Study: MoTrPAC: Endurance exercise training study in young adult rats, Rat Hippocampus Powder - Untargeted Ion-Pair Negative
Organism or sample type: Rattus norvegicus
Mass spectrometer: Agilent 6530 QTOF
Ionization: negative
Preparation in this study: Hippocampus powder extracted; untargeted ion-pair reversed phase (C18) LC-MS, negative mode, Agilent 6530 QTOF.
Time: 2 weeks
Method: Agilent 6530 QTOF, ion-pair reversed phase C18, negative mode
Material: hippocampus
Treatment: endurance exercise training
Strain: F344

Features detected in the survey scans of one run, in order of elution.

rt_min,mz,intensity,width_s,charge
7.93,606.983,8.6e2,4,-
7.96,1054.008,1.2e3,8,-
7.96,1094.022,1.0e3,11,-
7.98,980.951,3.7e3,5,-
7.98,754.007,2.8e3,5,1
7.98,1071.051,2.5e3,6,-
7.98,1078.023,2.3e3,6,-
7.98,902.013,1.9e3,4,-
7.98,422.926,1.8e3,3,-
7.98,1087.024,1.8e3,5,-
7.98,1041.031,1.7e3,5,-
7.98,1178.013,1.5e3,5,-
7.98,338.965,1.4e3,5,-
7.98,985.069,8.9e2,5,-
7.99,607.026,4.0e3,5,-
7.99,622.037,3.9e3,5,-
7.99,1097.065,3.9e3,5,-
7.99,717.020,3.8e3,5,-
7.99,1049.070,3.8e3,6,1
7.99,1065.041,3.1e3,5,-
7.99,983.925,2.0e3,5,-
7.99,1035.062,1.9e3,4,-
7.99,1139.018,1.9e3,5,-
7.99,553.992,1.7e3,5,-
7.99,923.997,1.5e3,5,-
7.99,810.984,1.4e3,5,-
7.99,939.003,1.3e3,5,-
7.99,1061.077,1.1e3,4,-
7.99,1007.048,8.6e2,4,-
8.01,917.020,2.4e3,5,-
8.01,895.044,1.8e3,5,-
8.01,880.032,1.6e3,5,-
8.01,446.935,1.3e3,5,-
8.01,1095.556,1.2e3,5,-
8.01,1154.031,8.9e2,4,-
8.03,733.032,3.5e3,5,1
8.03,1084.070,2.4e3,4,1
8.03,1091.574,1.9e3,4,2
8.03,459.988,1.6e3,4,-
8.03,1077.072,1.5e3,4,-
8.03,1065.575,1.5e3,4,-
8.03,851.977,1.3e3,4,-
8.03,348.061,1.3e3,4,-
8.03,906.572,1.1e3,5,-
8.03,1125.024,1.1e3,6,-
8.03,866.987,1.1e3,7,-
8.03,1102.558,1.0e3,4,-
8.03,818.000,1.0e3,8,-
8.03,911.048,9.6e2,6,-
8.06,1104.118,9.2e2,4,-
8.08,769.072,3.7e3,4,-
8.08,733.083,3.1e3,5,1
8.08,1139.100,2.4e3,5,1
8.08,749.094,2.1e3,4,-
8.08,1126.116,1.7e3,4,-
8.08,713.105,1.3e3,4,-
8.08,845.064,1.3e3,6,-
8.08,924.055,1.1e3,7,-
8.08,1196.079,1.0e3,5,-
8.08,913.605,9.7e2,3,-
8.08,785.040,9.3e2,7,-
8.09,817.057,3.8e3,6,1
8.09,1112.148,3.0e3,4,-
8.09,384.033,1.9e3,8,-
8.09,763.061,1.5e3,6,-
8.09,826.049,1.4e3,6,-
8.09,852.037,1.1e3,6,-
8.09,460.023,9.7e2,7,-
8.09,542.020,8.5e2,6,-
8.11,854.048,1.1e3,5,-
8.11,802.050,1.1e3,7,-
8.11,839.038,1.0e3,6,-
8.11,902.034,9.5e2,8,-
8.14,699.074,9.1e2,7,-
8.14,566.982,8.6e2,8,-
8.16,505.002,1.1e3,13,-
8.23,955.972,9.8e2,19,-
8.24,463.010,1.0e3,17,-
8.29,504.998,1.1e3,12,1
8.31,958.321,8.8e2,11,-
8.34,130.945,1.7e3,12,-
8.34,658.259,1.2e3,9,-
8.34,116.929,1.0e3,11,-
8.36,587.004,9.4e2,19,-
8.38,422.998,1.3e3,7,-
8.43,983.994,2.7e3,28,-
8.43,263.023,9.2e2,4,-
8.48,1163.105,2.9e3,3,-
8.48,816.045,2.7e3,3,-
8.48,1097.104,2.0e3,11,-
8.48,529.005,1.8e3,6,-
8.49,794.059,3.4e3,14,1
8.49,1098.099,2.8e3,11,-
8.49,1074.158,2.7e3,10,-
8.49,516.052,2.3e3,11,-
8.49,797.104,2.2e3,14,-
8.49,63.615,2.1e3,8,-
8.49,1063.669,1.8e3,10,-
8.49,749.039,1.5e3,10,-
8.49,1161.140,1.5e3,11,-
8.49,1092.132,1.4e3,12,-
8.49,67.034,1.4e3,5,-
8.49,670.094,1.3e3,12,-
8.49,54.575,1.1e3,9,-
8.49,65.395,1.0e3,8,-
8.49,53.004,9.8e2,8,-
8.49,83.358,8.9e2,7,-
8.51,1070.151,3.3e3,10,-
8.51,61.617,2.9e3,8,-
8.51,707.137,1.8e3,9,-
8.51,65.233,1.6e3,8,-
8.51,61.274,1.4e3,6,-
8.51,718.108,1.3e3,11,-
8.51,466.014,1.1e3,17,-
8.51,62.015,1.1e3,7,-
8.51,89.698,1.1e3,4,-
8.51,60.195,1.0e3,5,-
8.51,126.685,1.0e3,4,-
8.51,65.151,1.0e3,10,-
8.51,64.747,9.6e2,9,-
8.53,60.117,3.4e3,7,-
8.53,60.011,3.2e3,7,-
8.53,61.063,3.2e3,7,-
8.53,59.802,3.0e3,6,-
8.53,61.009,2.7e3,6,-
8.53,60.038,2.6e3,7,-
8.53,889.134,2.5e3,11,-
8.53,79.268,2.4e3,6,-
8.53,79.327,2.4e3,4,-
8.53,59.854,2.3e3,5,-
8.53,79.209,2.3e3,5,-
8.53,60.064,2.3e3,5,-
8.53,89.744,2.1e3,5,-
8.53,61.538,2.0e3,6,-
8.53,80.504,2.0e3,8,-
8.53,61.855,1.9e3,6,-
8.53,89.651,1.9e3,7,-
8.53,102.173,1.8e3,6,-
8.53,79.385,1.8e3,5,-
8.53,461.997,1.6e3,13,-
8.53,63.534,1.6e3,8,-
8.53,91.794,1.6e3,7,-
8.53,90.812,1.5e3,5,-
8.53,100.679,1.5e3,5,-
8.53,80.446,1.5e3,6,-
8.53,81.752,1.5e3,7,-
8.53,51.300,1.4e3,6,-
8.53,125.518,1.4e3,4,-
8.53,1054.199,1.3e3,8,-
8.53,63.133,1.3e3,7,-
8.53,60.905,1.3e3,6,-
8.53,89.931,1.2e3,4,-
8.53,609.130,1.2e3,11,-
8.53,127.432,1.2e3,7,-
8.53,443.985,1.2e3,5,-
8.53,102.370,1.1e3,5,-
8.53,102.303,1.1e3,6,-
8.53,90.720,1.0e3,4,-
8.54,1056.186,3.5e3,12,-
8.54,1059.156,3.2e3,9,2
8.54,61.115,3.1e3,6,-
8.54,80.566,2.6e3,7,-
8.54,368.038,2.4e3,14,-
8.54,62.226,2.3e3,6,-
8.54,61.168,2.2e3,6,-
8.54,80.623,2.0e3,6,-
8.54,102.107,1.9e3,6,-
8.54,81.932,1.9e3,7,-
8.54,61.221,1.8e3,6,-
8.54,79.150,1.8e3,4,-
8.54,62.174,1.6e3,7,-
8.54,63.399,1.4e3,8,-
8.54,125.797,1.4e3,6,-
8.54,103.544,1.3e3,5,-
8.54,60.954,1.2e3,5,-
8.54,103.676,1.2e3,6,-
8.54,60.825,1.2e3,8,-
8.54,125.727,1.2e3,6,-
8.54,60.864,1.2e3,5,-
8.54,74.276,1.1e3,5,-
8.54,80.744,1.1e3,7,-
8.54,52.853,1.0e3,8,-
8.54,79.514,1.0e3,6,-
8.56,63.455,3.0e3,9,-
8.56,504.045,3.0e3,13,-
8.56,61.776,2.3e3,8,-
8.56,62.333,2.3e3,7,-
8.56,62.281,2.2e3,7,-
8.56,896.615,2.2e3,10,2
8.56,91.887,2.1e3,6,-
8.56,62.385,1.7e3,6,-
8.56,81.872,1.6e3,8,-
8.56,60.748,1.5e3,6,-
8.56,63.507,1.5e3,6,-
8.56,410.052,1.4e3,11,-
8.56,81.990,1.4e3,6,-
8.56,1071.153,1.4e3,10,-
8.56,1077.181,1.3e3,10,-
8.56,64.259,1.2e3,6,-
8.56,52.927,1.2e3,8,-
